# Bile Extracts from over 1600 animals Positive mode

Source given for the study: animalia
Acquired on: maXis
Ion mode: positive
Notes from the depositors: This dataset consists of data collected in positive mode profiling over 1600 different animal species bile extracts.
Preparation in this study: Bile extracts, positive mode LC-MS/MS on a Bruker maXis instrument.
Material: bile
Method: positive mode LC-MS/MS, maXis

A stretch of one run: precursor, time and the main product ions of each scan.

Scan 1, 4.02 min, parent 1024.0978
peaks = {462.2668: 911, 463.2696: 278, 464.2752: 260, 480.2764: 861, 481.2794: 254, 482.2843: 164, 498.2863: 999, 499.2888: 293, 516.2990: 676, 517.2996: 190}

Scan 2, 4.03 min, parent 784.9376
peaks = {337.2515: 144, 462.2667: 999, 463.2689: 261, 464.2685: 92, 480.2762: 378, 481.2846: 102, 498.2878: 232, 520.2676: 195, 538.2797: 765, 539.2847: 244}

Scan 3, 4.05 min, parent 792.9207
peaks = {337.2515: 182, 462.2663: 999, 463.2698: 279, 464.2719: 107, 480.2771: 363, 481.2765: 92, 498.2910: 195, 499.2895: 95, 516.3022: 100, 538.2814: 131}

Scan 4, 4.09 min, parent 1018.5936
peaks = {337.2522: 68, 414.2988: 118, 462.2662: 479, 463.2696: 151, 464.2805: 999, 465.2846: 306, 466.2839: 94, 480.2771: 200, 482.2917: 178, 498.2864: 120}

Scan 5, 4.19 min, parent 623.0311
peaks = {393.9701: 223, 413.9768: 145, 415.9717: 142, 455.9882: 207, 475.9950: 254, 477.9885: 358, 540.0068: 999, 541.0121: 143, 558.0163: 330, 623.0317: 937}

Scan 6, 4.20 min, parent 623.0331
peaks = {393.9702: 263, 413.9764: 146, 415.9723: 153, 455.9877: 197, 475.9942: 230, 477.9888: 380, 540.0069: 999, 541.0102: 124, 558.0177: 322, 623.0332: 934}

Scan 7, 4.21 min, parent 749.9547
peaks = {201.1616: 20, 208.0631: 17, 339.2679: 33, 464.2812: 999, 465.2851: 289, 466.2839: 83, 467.2849: 18, 482.2915: 127, 483.2975: 37, 500.3037: 22}

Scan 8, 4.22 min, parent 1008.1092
peaks = {462.2662: 149, 464.2819: 999, 465.2841: 356, 466.2831: 172, 480.2768: 123, 482.2928: 444, 483.2973: 153, 498.2870: 152, 500.2999: 174, 522.2855: 347}

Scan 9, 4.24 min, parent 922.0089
peaks = {339.2679: 21, 464.2822: 149, 465.2822: 27, 466.2877: 12, 482.3002: 18, 500.3182: 11, 677.9738: 12, 789.9540: 12, 790.0002: 23, 922.0091: 999}

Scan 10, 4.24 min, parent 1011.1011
peaks = {462.2654: 216, 464.2811: 999, 465.2853: 331, 480.2777: 167, 482.2926: 414, 483.2962: 140, 498.2863: 181, 500.3026: 183, 522.2855: 491, 523.2880: 140}

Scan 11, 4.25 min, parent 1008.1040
peaks = {462.2666: 114, 464.2810: 999, 465.2844: 322, 466.2816: 170, 482.2932: 410, 483.2959: 143, 498.2869: 122, 500.3011: 148, 522.2838: 425, 523.2892: 119}

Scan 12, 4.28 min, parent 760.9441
peaks = {462.2658: 76, 464.2812: 999, 465.2845: 268, 466.2791: 99, 482.2934: 147, 486.2654: 114, 500.3018: 69, 504.2740: 152, 522.2856: 328, 523.2846: 112}

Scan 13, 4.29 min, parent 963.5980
peaks = {335.2354: 125, 353.2452: 72, 410.2685: 113, 428.2787: 218, 446.2881: 483, 447.2913: 142, 464.2859: 999, 465.2895: 265, 466.2844: 53, 482.2923: 105}

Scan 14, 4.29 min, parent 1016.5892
peaks = {462.2657: 141, 464.2813: 999, 465.2848: 301, 466.2816: 85, 480.2786: 62, 482.2909: 218, 483.2955: 61, 500.3010: 189, 501.3040: 58, 522.2872: 51}

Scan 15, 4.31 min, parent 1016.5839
peaks = {462.2670: 107, 464.2812: 999, 465.2843: 309, 466.2820: 79, 480.2774: 42, 482.2923: 228, 483.2941: 62, 500.3015: 208, 501.3069: 60, 522.2857: 48}

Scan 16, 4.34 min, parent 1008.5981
peaks = {464.2819: 999, 465.2846: 322, 466.2845: 117, 482.2919: 537, 483.2974: 164, 500.3029: 919, 501.3061: 279, 502.3049: 91, 522.2865: 240, 999.6041: 104}

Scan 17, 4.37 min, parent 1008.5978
peaks = {464.2809: 999, 465.2859: 318, 466.2843: 117, 482.2928: 485, 483.2968: 172, 500.3033: 933, 501.3068: 294, 502.3064: 108, 522.2874: 199, 999.6024: 102}

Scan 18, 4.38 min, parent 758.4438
peaks = {339.2684: 42, 464.2807: 999, 465.2851: 307, 466.2836: 88, 482.2913: 189, 483.2943: 60, 500.3031: 207, 501.3038: 53, 504.2737: 31, 522.2831: 91}

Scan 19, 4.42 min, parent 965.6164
peaks = {339.2714: 49, 412.2821: 145, 428.2787: 52, 430.2965: 130, 464.2815: 999, 465.2858: 293, 466.2802: 78, 482.2893: 130, 483.2944: 37, 500.3059: 87}

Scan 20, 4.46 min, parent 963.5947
peaks = {335.2367: 133, 410.2679: 234, 428.2774: 877, 429.2769: 245, 430.2928: 95, 446.2916: 226, 464.2833: 999, 465.2860: 353, 482.2933: 152, 500.3062: 102}

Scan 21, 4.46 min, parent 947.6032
peaks = {253.2183: 47, 412.2855: 193, 413.2834: 49, 430.2910: 67, 448.3000: 51, 464.2815: 999, 465.2886: 262, 466.2816: 71, 482.2907: 133, 500.2956: 64}

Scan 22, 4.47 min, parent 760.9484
peaks = {464.2813: 999, 465.2835: 301, 466.2844: 96, 482.2925: 201, 483.2927: 57, 500.3040: 173, 501.3042: 64, 504.2759: 61, 522.2842: 188, 523.2918: 59}

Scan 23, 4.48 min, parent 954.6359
peaks = {339.2671: 46, 398.3041: 27, 452.3386: 23, 464.2818: 999, 465.2850: 298, 466.2817: 88, 482.2924: 192, 483.2944: 62, 500.3041: 148, 501.3017: 42}

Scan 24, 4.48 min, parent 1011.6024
peaks = {464.2808: 999, 465.2858: 258, 482.2922: 490, 483.2953: 133, 500.3027: 886, 501.3062: 223, 502.3032: 76, 522.2858: 234, 523.2866: 75, 999.6032: 74}

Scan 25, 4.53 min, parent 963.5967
peaks = {410.2679: 184, 412.2830: 599, 413.2848: 148, 430.2934: 414, 448.3039: 181, 464.2811: 999, 465.2845: 232, 466.3123: 208, 482.2907: 164, 500.3042: 152}

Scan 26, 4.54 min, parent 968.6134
peaks = {337.2511: 191, 412.2825: 999, 413.2865: 320, 430.2926: 676, 431.2966: 228, 448.3035: 263, 464.2809: 869, 465.2845: 290, 466.3121: 320, 482.2917: 174}

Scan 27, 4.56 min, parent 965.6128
peaks = {337.2516: 185, 412.2827: 999, 413.2861: 292, 430.2933: 664, 431.2971: 190, 448.3032: 230, 464.2814: 749, 465.2849: 217, 466.3123: 254, 482.2916: 140}

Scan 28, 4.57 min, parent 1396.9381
peaks = {412.2831: 130, 430.2935: 273, 431.2974: 79, 448.3038: 283, 449.3077: 82, 466.3149: 999, 467.3183: 278, 931.6265: 566, 932.6300: 341, 933.6332: 106}

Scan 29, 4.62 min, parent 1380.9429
peaks = {412.2836: 170, 413.2888: 57, 430.2947: 337, 431.2973: 98, 448.3037: 330, 449.3077: 93, 466.3148: 999, 467.3187: 300, 931.6266: 183, 932.6266: 104}

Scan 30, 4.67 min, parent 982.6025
peaks = {337.2509: 213, 412.2826: 999, 413.2863: 295, 430.2931: 724, 431.2968: 201, 448.3034: 294, 464.2811: 368, 465.2853: 102, 466.3145: 393, 467.3181: 91}

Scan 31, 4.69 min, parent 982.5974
peaks = {337.2510: 192, 412.2834: 999, 413.2860: 291, 430.2938: 744, 431.2977: 220, 448.3046: 288, 449.3067: 83, 464.2823: 143, 466.3146: 380, 467.3170: 105}

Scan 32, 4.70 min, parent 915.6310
peaks = {319.2413: 48, 337.2515: 242, 338.2546: 70, 412.2830: 999, 413.2859: 307, 414.2926: 53, 430.2939: 525, 431.2957: 146, 448.3038: 148, 466.3134: 108}

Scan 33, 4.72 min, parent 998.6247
peaks = {337.2517: 170, 412.2831: 999, 413.2859: 285, 430.2936: 758, 431.2967: 216, 448.3041: 325, 449.3098: 89, 464.2828: 47, 466.3140: 441, 467.3183: 123}

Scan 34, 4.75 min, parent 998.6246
peaks = {337.2517: 170, 412.2827: 999, 413.2871: 299, 430.2936: 755, 431.2973: 235, 448.3045: 336, 466.3150: 460, 467.3190: 128, 502.2986: 275, 503.3014: 113}

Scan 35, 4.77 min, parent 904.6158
peaks = {337.2516: 228, 338.2538: 56, 412.2827: 999, 413.2870: 299, 414.2936: 127, 415.3012: 87, 430.2942: 608, 431.2965: 187, 448.3038: 212, 466.3138: 188}

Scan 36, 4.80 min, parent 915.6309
peaks = {337.2506: 240, 355.2629: 73, 412.2826: 999, 413.2884: 280, 414.2958: 160, 430.2936: 489, 431.2961: 150, 448.3056: 535, 449.3072: 149, 466.3155: 124}

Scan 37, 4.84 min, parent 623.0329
peaks = {331.9547: 116, 393.9715: 218, 413.9758: 132, 455.9877: 174, 475.9935: 215, 477.9888: 390, 540.0069: 951, 541.0081: 130, 558.0179: 337, 623.0347: 999}

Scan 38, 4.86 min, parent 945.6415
peaks = {337.2513: 306, 412.2826: 360, 426.2978: 999, 427.3024: 317, 430.2946: 227, 444.3083: 469, 445.3129: 134, 462.3192: 160, 464.2821: 189, 480.3311: 214}

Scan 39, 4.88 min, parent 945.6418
peaks = {337.2524: 343, 412.2835: 543, 426.2997: 999, 427.3032: 331, 430.2944: 351, 444.3072: 441, 448.3060: 173, 464.2811: 382, 466.3157: 164, 480.3329: 186}

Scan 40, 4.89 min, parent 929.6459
peaks = {337.2518: 220, 412.2834: 999, 413.2857: 222, 426.3002: 220, 430.2934: 650, 431.2957: 145, 444.3087: 76, 448.3036: 244, 449.3062: 66, 466.3139: 175}

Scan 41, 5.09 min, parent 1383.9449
peaks = {414.2990: 620, 415.3019: 179, 432.3095: 999, 433.3123: 278, 450.3199: 770, 451.3217: 220, 466.2977: 536, 467.3010: 156, 933.6235: 415, 934.6258: 255}

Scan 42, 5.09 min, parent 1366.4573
peaks = {414.3006: 301, 432.3092: 736, 450.3223: 999, 451.3235: 363, 466.3073: 913, 467.3156: 387, 484.3040: 214, 875.6221: 307, 933.6292: 348, 934.6290: 213}

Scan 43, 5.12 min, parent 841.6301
peaks = {321.2557: 31, 339.2656: 83, 340.2703: 21, 414.2985: 999, 415.3019: 301, 416.3072: 42, 432.3098: 181, 433.3109: 49, 450.3193: 89, 451.3258: 27}

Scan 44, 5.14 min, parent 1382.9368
peaks = {414.2986: 311, 415.3039: 89, 432.3085: 319, 433.3150: 96, 450.3195: 999, 451.3235: 289, 452.3279: 53, 899.6339: 41, 933.6257: 67, 934.6272: 45}

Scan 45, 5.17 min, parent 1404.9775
peaks = {450.3197: 121, 452.3158: 58, 470.3248: 142, 488.3355: 250, 489.3391: 82, 506.3459: 999, 507.3494: 321, 508.3520: 52, 955.6622: 76, 956.6636: 50}

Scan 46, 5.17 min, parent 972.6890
peaks = {414.2974: 142, 452.3145: 721, 453.3188: 253, 470.3242: 851, 471.3278: 279, 488.3349: 690, 489.3384: 217, 506.3457: 999, 507.3496: 337, 528.3314: 145}

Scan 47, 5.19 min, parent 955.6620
peaks = {377.2827: 165, 414.2985: 380, 415.3016: 128, 452.3143: 999, 453.3183: 318, 470.3257: 730, 471.3280: 241, 472.3049: 215, 488.3359: 368, 506.3467: 276}

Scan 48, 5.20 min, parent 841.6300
peaks = {321.2560: 72, 339.2682: 205, 356.2928: 999, 357.2963: 259, 374.3032: 164, 392.3143: 129, 414.2986: 964, 415.3026: 282, 432.3084: 187, 450.3203: 94}

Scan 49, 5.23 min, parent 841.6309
peaks = {339.2672: 152, 356.2957: 119, 413.3025: 160, 414.2980: 999, 415.3038: 264, 431.3042: 78, 432.3108: 170, 450.3230: 72, 463.2881: 162, 481.2976: 72}

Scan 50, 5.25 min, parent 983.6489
peaks = {412.2839: 322, 413.3009: 259, 414.2993: 439, 430.2950: 194, 431.3093: 223, 432.3120: 170, 463.2858: 999, 464.2892: 302, 481.2971: 667, 482.2971: 212}

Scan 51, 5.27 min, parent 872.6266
peaks = {215.1770: 19, 321.2542: 28, 339.2651: 71, 414.2985: 999, 415.3026: 278, 416.3045: 40, 432.3098: 205, 433.3113: 53, 450.3204: 117, 451.3231: 33}

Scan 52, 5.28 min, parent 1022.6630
peaks = {452.3146: 977, 453.3174: 285, 454.3305: 709, 455.3334: 209, 470.3256: 999, 471.3283: 305, 472.3388: 607, 488.3355: 312, 506.3472: 225, 508.3601: 226}

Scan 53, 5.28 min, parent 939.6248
peaks = {369.2767: 136, 383.3290: 74, 387.2878: 120, 401.3385: 144, 414.2995: 71, 463.2857: 999, 464.2906: 337, 465.2865: 95, 481.2960: 574, 482.3014: 176}

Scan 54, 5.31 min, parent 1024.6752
peaks = {452.3165: 341, 453.3203: 113, 454.3304: 999, 455.3336: 290, 470.3257: 332, 472.3405: 836, 473.3439: 274, 488.3369: 137, 490.3521: 215, 508.3618: 215}

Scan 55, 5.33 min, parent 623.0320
peaks = {393.9712: 198, 413.9788: 139, 415.9714: 147, 455.9894: 189, 475.9940: 211, 477.9896: 387, 540.0061: 999, 541.0085: 124, 558.0165: 317, 623.0316: 876}

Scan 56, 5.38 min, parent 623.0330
peaks = {393.9716: 236, 413.9761: 173, 415.9753: 150, 455.9881: 187, 475.9940: 222, 477.9886: 380, 540.0059: 986, 541.0084: 122, 558.0156: 311, 623.0324: 999}

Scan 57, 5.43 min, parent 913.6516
peaks = {339.2669: 106, 412.2846: 105, 414.2982: 999, 415.3011: 275, 428.3133: 141, 429.3177: 45, 430.2949: 59, 432.3089: 188, 433.3135: 56, 450.3178: 100}

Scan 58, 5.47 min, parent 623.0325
peaks = {255.2100: 202, 393.9704: 233, 413.9758: 150, 415.9697: 163, 455.9857: 217, 475.9958: 280, 477.9901: 446, 540.0051: 975, 558.0143: 289, 623.0323: 999}

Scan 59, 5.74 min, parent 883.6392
peaks = {321.2552: 27, 339.2675: 90, 414.2981: 999, 415.3018: 290, 416.3121: 180, 417.3162: 44, 432.3081: 197, 433.3131: 58, 450.3174: 79, 451.3250: 25}

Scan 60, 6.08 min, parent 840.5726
peaks = {104.1050: 347, 105.1079: 23, 146.9803: 53, 485.2633: 952, 486.2679: 249, 487.2686: 34, 544.1832: 22, 544.3357: 999, 545.3373: 282, 546.3416: 65}

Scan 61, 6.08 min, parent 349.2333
peaks = {95.0847: 79, 105.0654: 107, 134.1045: 95, 151.1075: 106, 165.0920: 86, 195.0985: 99, 319.2112: 85, 347.1797: 79, 347.2226: 230, 349.2324: 999}

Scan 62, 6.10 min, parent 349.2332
peaks = {133.1042: 71, 170.1043: 77, 192.1413: 69, 260.1432: 64, 260.1994: 75, 288.1951: 116, 301.2091: 61, 319.2420: 71, 347.2224: 396, 349.2329: 999}

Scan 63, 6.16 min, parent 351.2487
peaks = {95.0799: 61, 109.0970: 54, 217.0782: 56, 229.0767: 47, 233.0647: 47, 247.0846: 109, 269.1117: 53, 319.2220: 51, 349.2328: 999, 351.2484: 956}

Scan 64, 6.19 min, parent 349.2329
peaks = {107.0840: 71, 129.0658: 57, 151.0286: 55, 189.0438: 52, 195.0990: 117, 213.1465: 52, 217.0695: 71, 247.0837: 162, 263.1575: 53, 349.2325: 999}

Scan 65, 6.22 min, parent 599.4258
peaks = {305.0825: 17, 305.2070: 633, 306.2119: 92, 307.1559: 15, 317.1154: 19, 317.2067: 999, 318.1685: 26, 318.2106: 156, 319.2055: 14, 439.2620: 15}

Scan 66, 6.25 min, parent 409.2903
peaks = {109.0996: 127, 121.0970: 103, 133.0950: 75, 147.1221: 114, 177.1690: 69, 184.0712: 67, 351.1844: 105, 367.2410: 63, 407.2881: 68, 409.2888: 999}

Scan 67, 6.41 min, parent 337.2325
peaks = {128.1418: 177, 154.1544: 128, 177.1211: 264, 198.1467: 115, 207.0989: 317, 221.1142: 187, 261.2132: 137, 278.2362: 179, 296.2557: 999, 297.2442: 141}

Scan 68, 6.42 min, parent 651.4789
peaks = {177.1235: 592, 178.1266: 58, 195.0991: 74, 195.1353: 91, 207.0981: 225, 221.1147: 41, 319.2212: 91, 337.2325: 999, 338.2357: 180, 351.2474: 45}

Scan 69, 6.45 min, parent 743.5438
peaks = {184.0712: 12, 207.0982: 999, 208.1015: 103, 319.2236: 41, 337.2331: 493, 338.2364: 86, 339.2331: 14, 414.2979: 38, 427.2781: 13, 429.2974: 13}

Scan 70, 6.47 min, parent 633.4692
peaks = {207.0988: 180, 208.1039: 18, 319.2227: 999, 320.2263: 196, 321.2308: 30, 335.2109: 23, 337.2355: 70, 341.2035: 50, 353.1945: 46, 371.2096: 28}

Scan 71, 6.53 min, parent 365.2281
peaks = {151.0347: 999, 195.0974: 665, 196.1060: 74, 219.1311: 82, 221.1140: 67, 251.1240: 380, 252.1284: 105, 277.1384: 115, 363.2124: 818, 365.2257: 77}

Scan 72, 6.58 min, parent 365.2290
peaks = {151.0360: 999, 152.0394: 109, 167.0445: 90, 167.0670: 529, 168.0676: 71, 207.1328: 45, 237.1072: 95, 255.2159: 47, 363.2148: 272, 365.2295: 142}

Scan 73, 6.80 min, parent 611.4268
peaks = {301.1348: 52, 305.2087: 730, 306.2081: 66, 317.2433: 22, 329.2068: 999, 330.2086: 198, 331.2184: 27, 333.2411: 212, 334.2448: 22, 609.3948: 40}

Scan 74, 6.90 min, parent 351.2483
peaks = {95.0849: 41, 184.0733: 71, 220.1369: 47, 221.1134: 109, 261.1454: 310, 262.1510: 39, 308.2575: 113, 309.2672: 38, 349.2344: 32, 351.2485: 999}

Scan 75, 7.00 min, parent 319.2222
peaks = {105.0628: 83, 107.0828: 79, 117.0676: 98, 119.0835: 65, 131.0869: 144, 135.1140: 69, 171.1182: 68, 277.2184: 80, 317.1800: 153, 319.2216: 999}

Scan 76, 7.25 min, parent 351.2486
peaks = {177.1296: 59, 221.1142: 999, 222.1208: 158, 249.1472: 75, 278.2493: 89, 310.2657: 143, 317.2606: 57, 318.2579: 62, 349.2017: 173, 351.2463: 196}

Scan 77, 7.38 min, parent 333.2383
peaks = {95.0860: 122, 105.0687: 120, 107.0818: 170, 119.0773: 140, 121.1020: 165, 133.0907: 121, 161.1360: 193, 331.2262: 131, 331.2550: 127, 333.2336: 999}

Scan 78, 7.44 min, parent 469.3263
peaks = {157.0853: 521, 177.1652: 501, 199.1455: 923, 209.1243: 584, 227.1405: 999, 337.2190: 445, 338.2492: 584, 412.2888: 677, 454.2898: 617, 467.3046: 859}

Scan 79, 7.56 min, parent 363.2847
peaks = {105.0664: 24, 135.1072: 35, 192.1620: 28, 277.1984: 23, 321.2412: 46, 322.2457: 24, 333.2502: 29, 337.2146: 22, 361.2005: 24, 363.2834: 999}

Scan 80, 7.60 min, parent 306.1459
peaks = {230.0955: 129, 237.1042: 137, 238.1106: 192, 243.1194: 170, 244.1121: 145, 247.1324: 128, 251.1174: 290, 252.1247: 999, 253.1166: 134, 260.1212: 158}

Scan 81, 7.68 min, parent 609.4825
peaks = {325.2151: 124, 327.1695: 105, 327.2263: 999, 328.2234: 199, 503.2452: 388, 505.2164: 115, 535.2632: 98, 552.2745: 223, 567.2914: 186, 579.2655: 191}

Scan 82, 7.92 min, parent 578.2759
peaks = {477.2621: 110, 502.2582: 148, 509.2903: 432, 534.2894: 285, 535.2784: 206, 537.2859: 617, 552.2748: 153, 553.2816: 596, 563.2616: 253, 578.2758: 999}

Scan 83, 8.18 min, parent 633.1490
peaks = {223.0615: 6, 225.0508: 6, 227.0418: 6, 264.2661: 15, 299.0611: 8, 301.0555: 11, 355.0713: 9, 357.0729: 9, 631.4523: 7, 633.1467: 999}

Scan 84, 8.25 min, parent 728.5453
peaks = {184.0711: 999, 209.1334: 148, 213.1607: 73, 227.1423: 208, 227.1768: 80, 319.2410: 206, 337.2505: 427, 338.2536: 145, 412.2841: 693, 413.2857: 190}

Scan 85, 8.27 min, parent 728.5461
peaks = {184.0734: 999, 185.0774: 45, 209.1343: 43, 227.1430: 55, 319.2423: 59, 337.2525: 136, 412.2832: 211, 413.2747: 75, 414.2750: 43, 454.2879: 65}

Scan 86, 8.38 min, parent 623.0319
peaks = {393.9726: 224, 413.9792: 156, 415.9725: 149, 455.9865: 199, 475.9926: 246, 477.9900: 433, 540.0055: 988, 541.0078: 151, 558.0173: 364, 623.0327: 999}

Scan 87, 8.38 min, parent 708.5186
peaks = {184.0724: 682, 198.1474: 623, 277.2147: 373, 309.2607: 397, 323.2706: 458, 341.2778: 567, 355.2630: 554, 416.3158: 999, 454.2919: 709, 708.5184: 519}

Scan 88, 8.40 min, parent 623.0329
peaks = {393.9732: 207, 413.9753: 162, 415.9728: 124, 455.9862: 184, 475.9946: 226, 477.9902: 387, 540.0056: 999, 541.0089: 117, 558.0195: 324, 623.0324: 967}

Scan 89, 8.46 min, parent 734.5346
peaks = {184.0724: 999, 185.0752: 78, 186.0763: 14, 413.2606: 19, 454.2909: 730, 455.2124: 20, 455.2941: 213, 456.2947: 37, 732.5100: 39, 734.5316: 761}

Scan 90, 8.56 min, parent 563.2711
peaks = {489.2240: 224, 490.2344: 106, 503.2239: 181, 503.2552: 152, 504.2543: 171, 521.2526: 999, 522.2576: 408, 535.2679: 245, 536.2728: 131, 561.4034: 173}

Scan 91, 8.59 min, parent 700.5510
peaks = {149.1310: 323, 158.0804: 513, 184.0705: 783, 299.0604: 589, 321.2594: 423, 339.2661: 733, 355.0715: 613, 359.0291: 447, 414.2977: 999, 415.3004: 349}

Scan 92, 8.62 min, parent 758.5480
peaks = {184.0724: 999, 185.0750: 54, 454.2884: 132, 455.2948: 38, 460.2760: 24, 464.2775: 24, 476.2775: 12, 756.5117: 16}

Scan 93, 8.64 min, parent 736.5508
peaks = {184.0715: 999, 201.1647: 152, 339.2681: 201, 414.2989: 603, 415.2985: 155, 438.2931: 260, 454.2912: 340, 455.2930: 199, 734.5376: 248, 736.5481: 241}

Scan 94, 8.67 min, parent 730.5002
peaks = {184.0718: 387, 185.0710: 15, 317.1927: 15, 452.2797: 49, 454.2855: 72, 476.1225: 18, 476.2742: 999, 477.2781: 250, 478.2847: 38, 730.4991: 614}

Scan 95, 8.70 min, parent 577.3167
peaks = {463.2899: 16, 476.2586: 21, 507.2628: 23, 535.1002: 18, 535.2697: 999, 536.2697: 333, 537.2809: 59, 575.4299: 19, 575.4687: 22, 577.3152: 821}

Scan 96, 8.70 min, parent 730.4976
peaks = {184.0726: 649, 319.2245: 64, 452.2752: 71, 454.2215: 72, 454.2930: 754, 455.2884: 42, 476.2721: 999, 477.2774: 310, 478.2783: 60, 730.4982: 600}

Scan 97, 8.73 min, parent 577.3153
peaks = {463.2938: 33, 475.2507: 26, 476.2527: 20, 507.2468: 34, 535.1840: 83, 535.2708: 999, 536.2693: 339, 537.2675: 62, 575.4231: 109, 577.3134: 763}

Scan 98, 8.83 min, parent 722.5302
peaks = {184.0728: 60, 325.2063: 16, 379.2471: 16, 436.2781: 36, 454.2921: 999, 455.2937: 302, 456.2943: 52, 542.4941: 37, 719.4678: 16, 722.5333: 729}

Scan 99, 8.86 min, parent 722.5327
peaks = {184.0731: 25, 379.2563: 16, 436.2742: 36, 437.2691: 12, 454.2916: 999, 455.2037: 20, 455.2941: 283, 456.2930: 48, 542.5037: 12, 722.5336: 669}

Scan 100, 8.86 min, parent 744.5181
peaks = {184.0002: 28, 184.0704: 123, 468.3124: 132, 469.2997: 28, 476.2747: 999, 477.2012: 40, 477.2780: 278, 478.2741: 47, 603.5364: 92, 744.5153: 662}
